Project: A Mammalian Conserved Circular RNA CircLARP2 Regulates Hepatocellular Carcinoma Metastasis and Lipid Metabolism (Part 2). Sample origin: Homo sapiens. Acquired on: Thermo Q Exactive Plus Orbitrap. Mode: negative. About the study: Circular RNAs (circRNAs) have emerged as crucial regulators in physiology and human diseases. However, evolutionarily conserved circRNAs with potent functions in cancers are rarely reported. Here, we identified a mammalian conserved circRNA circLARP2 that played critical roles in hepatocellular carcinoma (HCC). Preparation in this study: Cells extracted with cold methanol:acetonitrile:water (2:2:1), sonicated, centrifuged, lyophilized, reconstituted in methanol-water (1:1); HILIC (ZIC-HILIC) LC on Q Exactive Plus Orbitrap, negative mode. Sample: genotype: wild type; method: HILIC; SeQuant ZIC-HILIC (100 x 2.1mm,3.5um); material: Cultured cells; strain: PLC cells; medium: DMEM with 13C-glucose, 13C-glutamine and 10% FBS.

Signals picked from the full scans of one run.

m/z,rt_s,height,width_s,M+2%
407.314,527,2.6e5,2,14
765.541,527,4.1e5,3,18
879.587,527,3.1e5,4,-
775.573,527,3.0e5,3,77
876.576,527,2.1e5,4,-
771.560,527,1.7e5,2,-
772.563,528,1.9e5,3,-
762.533,528,1.8e5,5,26
853.571,528,7.0e5,2,20
865.611,528,6.0e5,2,60
850.560,528,6.0e5,2,28
863.604,528,5.2e5,2,-
862.601,528,4.2e5,2,-
861.597,528,3.6e5,2,-
860.594,528,3.0e5,2,-
773.566,528,2.7e5,3,-
859.591,528,1.9e5,2,-
880.589,528,1.8e5,3,-
694.482,528,2.0e5,3,10
118.030,530,2.2e5,11,-
801.539,531,5.1e5,2,-
745.591,531,4.0e5,2,66
791.556,531,2.7e5,6,-
741.577,531,2.6e5,2,-
743.584,532,3.5e5,2,-
777.539,532,1.9e5,2,-
554.479,532,1.1e6,2,11
566.519,532,4.8e5,2,-
564.512,532,4.7e5,2,-
562.506,532,3.2e5,2,-
568.526,532,3.0e5,2,-
803.554,532,2.2e5,6,-
817.570,532,1.9e5,3,25
813.586,532,1.7e5,5,-
765.518,534,6.7e5,3,26
777.560,534,3.3e5,2,-
773.544,534,2.5e5,2,-
772.541,534,1.8e5,3,-
590.528,534,8.0e5,3,-
594.542,534,6.5e5,3,-
775.552,534,3.3e5,2,-
774.550,534,2.1e5,2,-
592.535,534,9.5e5,3,-
588.521,534,4.7e5,3,-
830.496,534,2.8e5,2,19
586.515,534,2.5e5,3,-
570.466,534,2.4e5,2,27
596.548,534,2.3e5,3,-
856.510,534,2.3e5,3,31
316.948,535,6.0e5,3,-
180.973,535,5.6e5,3,-
384.935,535,2.2e5,2,-
198.931,535,1.7e5,7,-
248.960,535,1.1e6,3,2
923.575,536,1.7e5,2,43
855.586,536,1.1e6,4,46
852.576,536,6.9e5,4,47
865.620,536,1.8e5,3,-
867.626,536,2.0e5,3,80
826.561,538,1.2e6,3,26
746.513,538,1.0e6,3,18
838.601,538,7.8e5,3,-
840.608,538,7.7e5,3,-
837.598,538,7.5e5,3,-
791.533,538,7.5e5,3,36
723.507,538,6.7e5,3,18
836.595,538,5.8e5,3,-
749.522,538,4.7e5,3,24
835.594,538,3.5e5,3,-
764.520,538,3.3e5,4,-
834.590,538,2.5e5,3,-
733.541,538,2.5e5,3,94
845.624,538,2.4e5,3,-
833.585,538,1.8e5,3,-
731.533,538,1.7e5,3,-
708.497,538,4.5e5,2,11
839.604,538,1.1e6,3,-
843.618,538,7.4e5,3,-
283.264,538,3.4e5,3,-
831.578,538,2.9e5,3,-
255.233,538,2.9e5,3,-
700.492,538,2.4e5,3,16
670.482,538,2.2e5,2,-
760.559,538,1.7e5,3,-
738.508,539,8.8e5,2,33
181.054,539,7.5e5,7,-
712.492,539,5.6e5,2,27
726.509,539,5.0e5,2,23
741.518,539,4.8e5,3,38
729.520,539,3.1e5,2,-
323.220,539,2.9e5,3,-
715.503,539,2.9e5,2,28
351.251,539,2.8e5,3,-
197.049,539,2.3e5,6,-
117.919,539,2.2e5,8,-
552.331,539,2.1e5,4,28
703.503,539,1.7e5,2,21
116.921,539,7.3e5,11,-
159.975,539,3.5e5,7,-
195.033,539,1.6e5,6,-
